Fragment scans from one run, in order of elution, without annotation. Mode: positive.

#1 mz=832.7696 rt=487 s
- major: 735.082 / 527.295 / 514.280 / 401.227 / 385.237 / 300.133 / 259.105 / 258.120 / 228.141 / 187.079 / 184.083 / 148.068 / 120.084 / 114.060 / 102.055 / 86.100 / 70.070 / 69.074

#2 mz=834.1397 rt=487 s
- major: 355.079 / 330.129 / 300.123 / 259.096 / 187.075 / 148.066 / 120.084 / 114.057 / 102.056 / 101.073 / 86.097
- moderate: 217.087 / 200.106 / 170.054 / 130.053 / 84.051 / 72.083 / 70.064

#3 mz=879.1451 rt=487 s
- major: 514.268 / 413.209 / 401.233 / 300.125 / 276.132 / 187.075 / 148.073 / 120.083 / 114.061 / 102.059 / 86.100 / 84.047 / 70.068
- moderate: 215.147 / 159.083 / 130.053 / 101.072 / 74.063

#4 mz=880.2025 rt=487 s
- major: 514.277 / 413.223 / 401.222 / 300.130 / 276.137 / 259.098 / 215.143 / 200.110 / 187.073 / 148.071 / 120.087 / 114.057 / 102.060 / 86.096 / 84.047 / 70.067
- moderate: 74.060 / 72.081

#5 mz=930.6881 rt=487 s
- major: 514.277 / 414.224 / 413.215 / 347.168 / 300.142 / 215.145 / 187.079 / 171.088 / 148.066 / 114.060 / 102.057 / 86.096
- moderate: 496.249 / 401.236 / 276.123 / 188.084 / 159.083 / 84.049

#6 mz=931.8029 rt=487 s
- major: 514.277 / 414.233 / 413.218 / 401.213 / 301.139 / 300.130 / 258.115 / 187.081 / 171.082 / 148.063 / 114.058 / 102.059 / 86.101
- moderate: 141.066 / 120.084 / 84.044 / 70.065 / 69.069

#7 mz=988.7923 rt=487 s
- major: 956.536 / 709.385 / 514.287 / 473.178 / 414.212 / 413.221 / 357.158 / 319.208 / 300.140 / 244.102 / 187.077 / 171.084 / 120.083 / 114.055 / 102.059 / 87.103 / 86.097 / 72.084

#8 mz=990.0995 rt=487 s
- major: 987.870 / 957.540 / 957.210 / 709.367 / 514.264 / 470.239 / 413.235 / 319.215 / 300.135 / 244.102 / 187.075 / 159.075 / 148.066 / 114.057 / 87.059 / 86.100
- moderate: 218.163 / 170.054

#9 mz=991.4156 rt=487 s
- major: 991.416 / 581.270 / 514.280 / 471.239 / 470.254 / 450.254 / 446.175 / 413.238 / 300.128 / 213.886 / 187.077 / 148.073 / 120.084 / 114.063 / 104.059 / 102.059 / 86.101 / 56.050

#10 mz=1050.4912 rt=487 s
- major: 991.416 / 745.859 / 709.371 / 644.647 / 613.500 / 613.163 / 581.321 / 571.297 / 473.185 / 470.239 / 450.272 / 357.164 / 319.205 / 218.166 / 102.057 / 84.047 / 72.083 / 70.067

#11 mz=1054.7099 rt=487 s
- major: 1050.427 / 1043.906 / 1043.534 / 1040.639 / 1010.741 / 1005.319 / 994.534 / 646.683 / 413.221 / 357.156 / 319.210 / 302.128 / 300.133 / 244.100 / 187.079 / 130.061 / 120.083 / 86.103

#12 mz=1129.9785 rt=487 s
- major: 1121.051 / 1107.232 / 1079.176 / 1063.027 / 1055.042 / 1054.773 / 1054.640 / 1054.535 / 1053.577 / 1053.313 / 1047.851 / 1036.925 / 439.202 / 415.223 / 413.221 / 300.130 / 274.162 / 187.081

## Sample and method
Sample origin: Homo sapiens
Instrument: ABI Sciex 6600 TripleTOF
Study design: Untargeted metabolomics of MCF-7 breast cancer cells comparing control cells with YEATS4 knockdown cells. The study tests how this histone crotonylation reader affects fatty acid metabolism. Pooled QC samples were also run.
Preparation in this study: Cells extracted with acetonitrile:methanol:water 2:2:1 with labeled internal standards, homogenized, sonicated, dried, reconstituted in 50% acetonitrile; HILIC (BEH Amide) UPLC with TripleTOF 6600 IDA, positive mode.
Sample: strain: MCF-7; material: breast cancer cells; genotype: wild type; chromatography: Reversed phase; ACQUITY UPLC BEH Amide (100 x 2.1mm,1.7um)
Study: Untargeted metabolomic profile in control and YEATS4 knockdown MCF-7 cells
